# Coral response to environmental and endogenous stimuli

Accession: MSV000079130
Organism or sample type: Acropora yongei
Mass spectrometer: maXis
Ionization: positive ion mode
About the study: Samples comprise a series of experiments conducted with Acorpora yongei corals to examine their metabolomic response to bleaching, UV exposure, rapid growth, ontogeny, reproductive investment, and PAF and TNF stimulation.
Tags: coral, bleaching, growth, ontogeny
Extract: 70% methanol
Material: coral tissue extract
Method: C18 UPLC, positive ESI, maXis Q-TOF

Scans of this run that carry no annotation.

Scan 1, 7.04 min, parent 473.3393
200.9533 4
203.0875 5
204.9352 4
223.0660 5
225.0470 5
238.8824 6
243.1368 4
288.1747 6
316.8801 5
351.1348 5
363.2836 5
365.0839 6
471.7776 6
473.3415 100

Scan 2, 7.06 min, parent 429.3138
121.0245 7
123.0803 11
137.0593 7
138.0630 10
158.9613 9
211.0918 7
239.1315 10
259.1726 10
262.0803 10
285.3234 7
295.1863 10
311.9114 6
426.9952 8
429.3165 100

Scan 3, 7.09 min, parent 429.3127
144.9278 34
158.9639 100
191.1080 35
251.1459 53
255.1228 44
256.8997 38
264.9330 41
312.3088 43
318.8564 50
325.2206 33
340.1754 31
384.0051 39
394.3106 42
414.3258 42

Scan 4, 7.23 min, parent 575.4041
237.0712 20
250.1032 11
255.1167 11
288.9219 14
304.9043 11
357.9174 16
371.1834 15
383.8494 12
405.3336 11
472.9198 15
510.8049 11
573.3763 15
573.5082 13
575.4102 100

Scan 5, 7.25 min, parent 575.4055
119.0884 12
132.9918 11
216.9032 11
225.1161 9
262.9063 12
277.1407 12
327.0794 12
352.9165 10
371.2938 14
405.2220 9
441.8373 9
468.8393 10
540.7846 10
575.4125 100

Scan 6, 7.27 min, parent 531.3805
153.0015 8
218.9126 6
263.1646 7
333.1759 7
347.1749 7
385.8448 7
414.4602 7
429.7889 7
446.2827 7
461.3455 7
470.3918 7
473.2882 9
529.3134 7
531.3859 100

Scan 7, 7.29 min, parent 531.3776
117.0555 67
154.0790 66
192.9449 62
243.9507 68
247.0033 65
257.1488 67
262.1483 71
265.1049 77
324.8983 61
356.2177 65
470.1713 71
471.3069 80
473.3311 80
529.3215 100

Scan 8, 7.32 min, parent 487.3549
109.1034 6
134.1048 5
209.0784 5
219.1184 5
252.9628 5
264.9654 5
336.3469 5
355.1515 6
372.9094 5
387.1746 6
394.8326 6
417.2112 6
471.3239 5
487.3592 100

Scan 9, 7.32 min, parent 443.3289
217.1491 56
245.2204 45
267.0948 58
295.1899 49
301.1360 100
304.1506 48
311.3039 64
326.8773 45
333.2371 50
373.2284 68
378.8552 41
401.3526 48
410.7808 51
441.3598 47

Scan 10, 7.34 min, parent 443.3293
139.0118 9
183.0566 12
260.9348 9
275.1759 11
276.9913 12
309.1062 11
311.1355 9
330.1058 9
338.2916 10
349.2393 10
387.2805 9
406.8577 9
439.4889 10
443.3320 100

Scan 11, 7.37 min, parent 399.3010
113.0996 44
117.0728 38
127.1094 48
145.0216 62
189.0258 74
197.1895 47
205.1635 49
227.2051 48
258.8849 39
287.1297 100
288.1346 52
297.1529 50
323.1858 42
324.1597 41

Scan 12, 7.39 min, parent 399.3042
119.9783 17
138.9885 10
171.1013 8
182.9734 12
189.0177 11
196.0621 12
211.0171 7
255.8709 13
256.9321 10
280.9306 12
287.1279 13
327.1802 9
397.2373 9
399.3051 100

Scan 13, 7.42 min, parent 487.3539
111.1146 57
128.9514 53
181.0884 100
223.0931 62
249.1853 76
321.1140 62
353.2306 61
368.2780 67
393.0635 62
406.2682 58
425.2297 72
428.2802 57
479.1992 60
484.3100 54

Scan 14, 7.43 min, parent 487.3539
113.0615 15
150.9944 15
239.1228 16
251.1274 13
255.1742 15
275.9592 14
331.2207 14
342.8830 12
345.8856 15
365.2289 13
375.9290 15
390.8452 12
427.2438 13
487.3610 100

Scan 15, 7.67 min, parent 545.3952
175.1444 13
251.1591 18
271.1208 16
273.0610 13
289.1389 14
292.8939 13
349.9879 16
378.3293 24
395.4822 14
442.3020 20
452.1291 15
457.3704 13
480.9917 14
545.4011 100

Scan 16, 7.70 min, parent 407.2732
123.0452 56
134.9984 42
136.0712 53
138.9886 59
158.9648 100
170.0174 56
210.0844 44
281.1699 59
295.1443 54
298.8261 55
359.2557 37
373.2752 62
405.1740 58
405.2816 36

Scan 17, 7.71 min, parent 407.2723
127.0107 4
149.0249 4
151.1339 5
169.0431 4
173.0017 4
216.8944 4
255.1170 4
281.1708 7
289.2132 4
295.1521 17
296.1538 9
300.8454 4
347.2194 5
407.2763 100

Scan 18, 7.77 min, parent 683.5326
222.9115 12
291.2233 13
351.1572 17
353.1627 12
353.2639 100
354.2663 30
354.6828 14
355.2654 12
401.8351 19
427.1436 17
474.8171 16
516.7819 18
644.7126 15
667.1335 13

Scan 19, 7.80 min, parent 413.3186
113.0996 15
151.1093 10
165.1609 13
179.1465 13
183.0594 14
218.9184 11
261.1922 14
287.1117 13
313.2102 11
320.8357 14
330.9490 11
331.2169 11
367.1918 13
413.3214 100

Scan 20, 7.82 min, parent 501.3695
107.9653 13
133.0905 15
154.0323 14
158.9609 29
230.9371 15
240.0840 14
295.9980 16
354.8971 15
384.9776 14
395.4742 15
407.2397 15
414.8534 22
467.8445 17
501.3747 100

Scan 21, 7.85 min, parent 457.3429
135.0075 8
163.1108 9
168.9265 9
181.0534 8
208.0984 9
245.1364 8
282.9486 10
284.8902 10
295.1935 10
310.8371 8
319.3365 12
331.2220 8
375.2035 9
457.3494 100

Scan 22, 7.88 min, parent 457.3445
182.0833 13
187.1507 16
207.0949 16
237.1019 14
255.1200 19
288.0973 14
311.2234 17
314.8572 15
319.1838 16
378.1393 14
403.3330 14
414.3952 14
455.3233 13
457.3502 100

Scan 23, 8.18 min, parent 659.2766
221.1443 82
249.9272 71
292.2162 79
293.1219 73
300.9110 84
330.9202 98
335.2715 77
375.3119 100
402.8697 84
405.3260 73
468.8220 69
473.3098 84
502.8720 77
648.7929 71

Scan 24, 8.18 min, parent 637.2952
174.9626 14
201.1299 13
226.9525 23
295.1099 12
323.2538 13
337.0199 12
364.9323 11
391.8019 14
393.0952 19
525.1873 32
530.1968 11
581.2403 100
582.2472 47
583.2159 11

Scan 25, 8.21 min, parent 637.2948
105.0794 13
134.9984 12
226.9556 13
337.0224 16
347.2417 11
393.0829 23
393.1149 11
525.1808 69
525.2242 12
526.1801 25
581.2429 100
581.3376 13
582.2465 48
583.2433 14

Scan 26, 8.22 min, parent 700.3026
158.9676 10
220.9284 9
226.9537 30
288.9189 12
332.8745 10
362.9292 12
402.8458 9
429.2570 9
430.9286 9
581.2416 10
659.2871 100
660.2930 21
661.3084 11
677.2996 11

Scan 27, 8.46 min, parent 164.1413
108.0852 17
120.0808 29
121.0948 16
130.9638 16
131.0731 14
134.0981 47
135.1044 100
136.1059 21
147.0900 25
147.1141 19
149.1171 14
164.1445 10

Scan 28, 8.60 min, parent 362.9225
96.0858 30
158.9642 100
163.0833 27
226.9440 27
227.9560 35
243.1593 34
252.9097 31
253.1060 37
271.2424 30
301.1325 29
305.0998 35
305.8651 30
317.2036 26
361.1410 30

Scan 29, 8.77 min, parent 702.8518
154.9726 18
158.9605 20
226.9514 100
229.1627 17
295.9506 19
298.0599 16
361.1941 17
362.9300 26
430.9091 18
469.3445 16
517.4128 17
560.5019 23
572.7335 17
598.4104 20

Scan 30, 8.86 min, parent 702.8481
174.9494 16
197.0805 17
226.9541 100
228.9664 15
283.2637 22
306.1919 15
362.8861 15
362.9192 33
415.2507 20
423.2293 14
447.9028 17
498.8310 18
534.2511 16
686.4407 16

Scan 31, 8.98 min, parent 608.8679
129.9887 15
132.9920 19
197.0947 15
200.9522 100
201.9580 15
265.9579 15
268.9495 14
329.2321 14
336.9293 14
337.9265 15
350.2823 16
379.2554 14
563.3840 14
606.3978 15

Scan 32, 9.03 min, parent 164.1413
117.0710 28
120.0808 48
121.0892 18
133.0748 16
133.0978 21
134.0570 9
134.0968 100
135.1057 82
136.1064 12
148.1142 13
149.1240 19
149.9037 8
150.1176 18
164.1432 11

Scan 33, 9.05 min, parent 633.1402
90.9761 15
107.9634 15
159.9647 17
226.9529 92
227.9621 21
249.1073 21
334.3109 15
336.9287 21
355.2315 15
430.8963 15
436.8532 17
536.4117 16
631.4312 17
633.1445 100

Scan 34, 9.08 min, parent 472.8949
200.9527 100
210.8930 12
217.1555 18
227.9559 12
235.1421 14
252.1348 14
252.8717 13
263.1228 14
270.9637 12
339.9196 13
359.8448 12
412.1909 18
414.1853 14
471.3542 25

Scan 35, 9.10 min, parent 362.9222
90.9765 57
149.1148 41
158.9665 100
194.0608 39
226.9502 31
277.1374 20
280.8772 19
361.2161 38

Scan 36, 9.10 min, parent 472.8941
133.9967 12
135.0030 12
145.0240 16
200.9512 100
207.1781 16
226.9515 11
237.1480 13
266.9586 10
267.1180 14
268.9655 12
270.9746 14
336.9317 11
408.3126 11
471.3284 18

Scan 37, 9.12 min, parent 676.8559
132.9873 20
135.1164 17
200.9520 100
208.8890 17
226.9568 24
265.9662 33
270.9752 18
336.9271 43
348.2290 18
393.3124 20
407.9148 18
456.8470 20
480.3460 21
514.8801 17

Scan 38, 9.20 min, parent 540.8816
132.9896 16
135.0007 15
145.0432 16
158.9673 14
175.0732 13
183.0946 12
200.0955 14
200.9534 100
201.0989 13
205.0638 14
205.0980 21
252.8778 14
253.8757 16
360.3319 20

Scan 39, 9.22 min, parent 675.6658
125.1336 30
158.9642 24
200.9513 100
210.2344 27
226.2116 30
226.9488 45
321.3101 36
322.3028 23
335.1587 19
336.9259 59
337.1583 21
338.3420 77
393.2925 40
404.9144 32

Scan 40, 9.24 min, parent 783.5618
218.9305 4
282.1764 4
301.1357 4
310.9430 4
362.9280 5
393.2990 100
394.3027 32
395.3092 8
413.2656 73
413.3187 7
414.2727 9
415.2586 8
415.2651 6
415.3145 4

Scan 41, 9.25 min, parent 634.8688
158.9621 15
197.1114 13
226.9525 100
262.1165 13
263.1300 14
295.1086 13
295.2077 14
296.1146 15
296.8719 13
301.1495 13
360.3318 15
362.9394 24
363.2086 14
441.2312 13

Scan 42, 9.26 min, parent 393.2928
121.0293 17
149.0233 100
150.0331 17
151.1071 11
159.1174 11
220.1070 19
221.1120 14
223.1022 13
281.1696 39
282.1764 14
291.1459 13
335.1990 15
391.1959 13
393.2961 37

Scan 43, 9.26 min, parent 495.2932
135.0031 30
135.1165 22
158.9637 100
184.8926 22
216.9356 27
220.9345 26
221.1061 25
223.1052 34
226.9507 26
238.0993 24
310.9396 22
365.2369 21
400.2858 21
476.3504 26

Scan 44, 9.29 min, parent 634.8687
158.9645 51
226.9531 100
263.1259 13
265.1571 16
265.1860 14
267.1506 15
303.1697 16
362.9399 16
379.1814 14
391.2744 14
409.3268 14
413.2741 14
499.1468 16
515.4717 15

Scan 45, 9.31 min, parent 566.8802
140.9617 11
158.9653 66
160.9628 16
207.1093 12
217.1230 15
226.9512 100
227.1421 12
227.9527 13
231.9241 12
294.9422 14
413.2659 12
458.8355 14
462.2480 17
515.2818 13

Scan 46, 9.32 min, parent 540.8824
135.0030 16
158.9692 17
181.0831 16
183.0191 12
200.9547 100
201.9606 33
226.9532 28
268.9352 13
270.9760 17
276.9486 16
295.1562 16
336.9247 41
349.2025 12
353.1408 13

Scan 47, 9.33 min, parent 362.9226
90.9791 22
137.0993 14
158.9666 100
159.9696 18
225.0655 16
226.9513 23
227.9619 24
243.0908 17
249.1101 14
293.2142 19
300.8871 18
360.3470 19
361.2391 15
361.3185 16

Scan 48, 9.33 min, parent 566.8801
148.9447 12
151.0679 12
158.9292 11
158.9637 39
162.9460 10
165.0895 9
226.9528 100
227.9559 10
228.9515 10
235.1084 11
252.8906 10
294.9445 10
315.8685 10
394.2603 10

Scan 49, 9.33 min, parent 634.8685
158.9635 18
226.9522 100
276.1578 10
294.9454 13
295.1180 9
295.1873 12
362.9281 9
405.2183 10
430.9100 10
467.2509 10
495.4369 15
502.8845 9
556.8275 10
632.3331 9

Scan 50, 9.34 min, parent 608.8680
135.0041 33
194.0914 13
200.9538 100
207.1382 12
226.9480 23
238.9107 11
243.1095 15
247.0976 15
269.8477 12
270.9833 15
336.9200 14
361.2088 16
389.1870 12
392.9218 12

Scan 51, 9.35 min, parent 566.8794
107.9634 13
158.9648 81
159.9698 13
165.0846 12
226.9532 100
227.9561 20
229.0903 14
230.9376 13
235.1301 21
240.1307 10
243.9367 13
306.1715 11
346.0122 13
478.7995 16

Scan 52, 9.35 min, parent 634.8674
158.9649 26
200.9582 7
226.9527 100
227.9501 7
263.1650 12
278.1494 7
294.9428 16
295.1500 8
307.1927 7
362.9309 9
368.8824 7
371.1564 7
411.8277 7
518.8806 7

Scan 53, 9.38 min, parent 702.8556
132.9852 9
158.9645 8
216.9241 8
226.9502 100
227.9570 10
228.9488 9
230.9315 7
251.1216 12
270.9803 7
294.9423 21
362.9281 58
393.2024 10
442.1058 7
699.3778 10

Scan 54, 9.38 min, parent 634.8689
156.9335 10
158.9638 54
200.9581 10
226.9515 100
227.9569 14
239.1017 10
263.1165 12
265.1121 12
265.1413 12
294.8594 10
362.9264 18
434.3983 11
484.3810 11
588.8000 12

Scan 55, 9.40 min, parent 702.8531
158.9633 18
200.9523 10
226.9531 100
227.9596 13
228.9605 12
301.1460 11
328.9358 10
362.9252 22
413.2500 10
430.9193 14
439.8068 10
463.2072 11
502.9156 13
700.5391 10

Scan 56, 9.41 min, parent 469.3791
95.0914 16
129.9841 18
158.9618 16
226.9443 17
235.1297 19
245.2023 10
248.1655 25
249.1132 17
318.7843 19
352.9541 10
403.3175 14
464.4502 12
466.2404 12
469.3855 100

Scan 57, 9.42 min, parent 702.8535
158.9643 32
199.0297 15
218.9095 14
226.9530 100
227.9525 12
265.1082 13
287.1286 14
294.9372 55
301.1560 17
362.9246 83
430.9125 42
432.9235 14
520.7532 17
700.9385 17

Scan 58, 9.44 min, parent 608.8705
150.1225 17
184.8814 14
200.9533 57
216.9205 18
226.9506 24
301.1351 13
336.9259 100
338.9358 14
404.9106 26
406.9544 14
412.1010 12
472.8969 17
572.5317 15
606.6154 12

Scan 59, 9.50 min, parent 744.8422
200.9509 28
221.1417 11
226.9482 11
243.9481 12
265.9714 11
270.9727 12
293.0610 10
336.9284 100
404.9164 24
437.1816 13
447.9034 11
472.9038 18
478.2202 12
634.7780 13

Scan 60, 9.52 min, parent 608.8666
158.9617 16
200.9527 100
226.9447 15
274.1412 14
336.8412 17
336.9275 92
338.0147 13
362.9254 13
380.9203 18
388.8658 23
404.9102 46
406.9675 15
418.1483 14
606.4288 16

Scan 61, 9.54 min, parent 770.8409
158.9707 13
162.9410 17
184.0833 20
226.9518 100
294.9390 29
362.9277 63
363.9261 13
414.2745 14
417.2408 14
430.9150 71
431.9164 17
456.8506 15
498.9225 19
768.6808 16

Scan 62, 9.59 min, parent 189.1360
117.0686 12
128.9628 21
134.0971 100
135.0979 33
138.0938 16
146.0950 5
148.1099 12
148.9740 13
149.1210 35
150.1221 27
156.0719 19
160.0954 16
174.1155 17
189.1373 12

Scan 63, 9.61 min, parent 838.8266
158.9650 15
173.0775 21
201.0536 14
226.9499 60
227.9532 22
362.9254 89
430.9124 100
459.1765 14
481.1878 17
498.8902 41
534.8168 14
642.3104 14
778.8435 15
803.7553 14

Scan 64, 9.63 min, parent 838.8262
158.9650 21
226.9507 64
294.2059 12
336.9154 11
337.9327 15
362.9284 43
363.9307 12
430.8409 14
430.9151 100
498.8988 17
499.9107 12
566.8875 15
630.7958 14
703.4320 12

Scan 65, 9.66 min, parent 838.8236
135.0053 18
158.9661 37
226.9525 93
227.9586 23
294.9396 30
362.9277 100
368.9008 20
430.9122 89
431.9151 22
493.2284 17
498.9037 66
500.8554 18
567.8276 18
750.9606 19

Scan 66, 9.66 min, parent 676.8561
174.9520 16
200.9535 100
226.9504 29
237.1051 14
265.9548 15
268.9335 14
270.9783 20
300.9110 15
310.9322 16
336.9271 41
378.9227 15
380.9659 15
673.5209 15
673.5353 20

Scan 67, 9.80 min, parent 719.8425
174.9495 14
182.9653 18
200.9552 15
226.9518 100
228.9484 16
257.1428 17
311.9274 34
320.8717 26
349.1952 14
378.9158 40
446.9054 27
514.9116 14
556.8131 17
560.7696 17

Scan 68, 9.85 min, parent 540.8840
135.0044 17
195.0990 11
200.9527 100
202.9545 12
216.9266 12
226.9521 18
265.9594 25
267.1701 14
268.9622 12
269.0699 20
320.8644 11
363.7892 15
466.2788 11
539.3369 11

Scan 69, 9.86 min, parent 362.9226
158.9639 100
161.1851 9
192.1167 11
226.9497 18
230.0646 14
240.0624 11
241.0656 10
250.1161 10
261.7137 11
282.8754 11
295.0982 9
300.8939 10
307.1573 9
308.1487 10

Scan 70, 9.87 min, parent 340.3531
88.0779 82
102.0906 100
111.0769 52
116.1037 58
135.0054 56
147.0949 84
149.1343 71
165.0894 62
172.1729 57
186.1855 49
200.1996 65
214.2179 49
228.2353 60
322.1492 49

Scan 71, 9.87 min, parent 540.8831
129.9866 18
137.1342 25
158.9648 23
200.9514 100
226.9511 22
232.1273 19
235.1266 16
249.1131 19
301.1632 16
336.9356 18
379.9219 16
471.2427 17
539.2401 15
539.3186 21

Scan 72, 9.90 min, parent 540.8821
132.9874 15
135.0031 16
158.9669 10
198.9711 10
200.9511 100
225.8844 11
226.8815 11
242.9482 11
281.1744 11
352.8683 11
353.1412 17
402.2313 10
526.8027 10
538.3812 12

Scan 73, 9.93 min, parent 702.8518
135.0514 5
158.9640 17
174.9361 5
200.9689 6
226.9525 100
227.9569 6
239.8617 5
320.8723 4
354.8967 6
362.9310 16
430.9107 9
432.8430 5
465.2433 5
660.7598 5

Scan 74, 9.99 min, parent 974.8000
158.9633 20
226.9495 100
270.9700 14
294.9302 18
362.9327 24
430.9151 73
498.8950 32
540.9003 13
562.8280 13
566.8839 36
634.8734 30
702.8857 22
707.9114 20
746.8869 14

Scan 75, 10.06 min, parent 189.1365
105.0714 17
106.0652 9
106.9032 11
108.9105 14
117.0558 12
133.0747 10
134.0965 100
135.0986 27
149.1204 51
150.1221 31
160.1057 13
173.1104 16
174.1280 16
175.1130 13

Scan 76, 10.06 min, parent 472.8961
118.0635 16
129.9867 17
130.9937 14
133.9831 13
134.9979 15
200.9542 100
226.9568 22
270.9792 14
271.0359 17
279.2324 14
308.9007 18
403.3099 13
407.3648 14
444.8131 13

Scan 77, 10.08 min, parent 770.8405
158.9633 25
200.9580 7
207.2070 8
226.9515 100
227.9601 9
294.9380 18
295.0096 8
362.9313 42
363.9374 11
364.8910 9
368.9012 7
430.9129 31
493.8480 7
640.8645 7

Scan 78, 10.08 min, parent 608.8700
135.0041 11
151.0362 8
177.0963 9
200.9528 100
221.1121 8
226.9518 17
249.1491 16
250.1069 9
294.9480 9
336.9231 17
342.8392 9
378.9221 10
576.8842 11
606.4747 8

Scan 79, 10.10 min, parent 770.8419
158.9638 10
226.9506 100
270.9828 13
294.9400 23
308.1448 9
336.9286 9
362.9273 67
363.9258 9
420.8902 8
430.9098 41
431.9183 13
498.8907 11
514.9244 13
589.8564 8

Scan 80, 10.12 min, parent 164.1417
106.0711 8
120.0816 16
121.0855 7
132.0766 7
134.0971 78
135.1042 100
136.1027 19
137.1085 13
145.0791 7
148.1116 11
149.0881 8
149.1202 25
150.1202 8
164.1425 12

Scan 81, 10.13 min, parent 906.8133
158.9636 46
226.9527 100
228.9604 18
294.9439 26
362.9243 44
381.2962 16
430.9143 80
431.9230 21
498.9052 81
566.8904 33
634.8632 16
643.1177 15
652.8089 22
702.8601 18

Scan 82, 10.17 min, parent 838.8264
158.9652 34
208.1102 12
226.9513 75
243.9428 16
294.9418 16
362.9259 100
363.9265 30
419.2959 14
430.9144 85
431.9110 13
498.9041 31
499.9008 14
566.8975 24
770.8636 12

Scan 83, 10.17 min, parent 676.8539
158.9629 16
200.9505 39
226.9513 51
285.9262 17
325.2181 15
336.9271 100
337.9385 16
404.9168 27
430.9194 17
469.9093 17
472.9011 39
473.9266 19
474.9482 22
540.8872 19

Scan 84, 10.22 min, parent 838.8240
158.9637 39
199.0408 23
226.9514 77
294.9388 21
362.9244 100
363.9359 23
418.9243 16
430.9134 99
473.8939 17
498.8987 47
566.8885 41
634.8839 19
770.8596 16
835.5922 16

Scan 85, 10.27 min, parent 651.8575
158.9655 20
200.9471 13
216.9247 14
226.9519 100
242.9476 14
243.8542 13
243.9404 22
294.9370 15
320.2404 13
328.9027 13
380.9538 14
405.2614 14
471.8253 12
577.3656 13

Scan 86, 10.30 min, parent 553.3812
115.9686 18
158.9660 25
184.0627 19
216.9278 18
226.9485 30
262.8806 18
294.9137 19
313.1814 100
403.0298 18
486.2832 19
550.3420 19
550.6298 27
551.3535 36
551.6247 21

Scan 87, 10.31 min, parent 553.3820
90.9723 25
144.9403 17
154.1362 18
155.1485 22
158.9677 19
200.9496 21
216.9241 37
226.9531 23
307.2310 21
313.1804 100
314.1805 29
401.1665 17
550.6209 29
551.3749 25

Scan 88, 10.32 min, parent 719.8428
158.9693 19
193.0809 18
193.1113 19
200.9495 18
226.9567 100
243.9435 62
327.0943 22
378.9126 25
463.3061 21
469.9093 20
482.2414 21
530.8533 18
540.8872 23
606.7935 18

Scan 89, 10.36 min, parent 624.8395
129.9910 17
158.9677 34
175.9487 17
196.0371 16
200.9479 26
216.9241 43
226.9515 100
237.1513 17
242.9264 26
294.9417 22
315.2039 17
355.1786 19
397.2217 16
540.8914 17

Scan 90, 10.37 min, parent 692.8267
158.9617 16
200.9545 28
216.9237 28
218.9216 17
226.9518 100
247.0945 18
336.9166 38
353.9269 19
362.9340 28
404.9093 17
406.8866 18
459.8553 18
689.5929 20
690.5433 16

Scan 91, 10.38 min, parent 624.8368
158.9543 17
200.9498 100
216.9234 16
226.9507 88
227.9529 17
268.9494 19
270.9767 16
287.9897 16
300.9182 17
320.8755 21
337.8459 17
474.9485 19
488.4274 16
581.8373 16
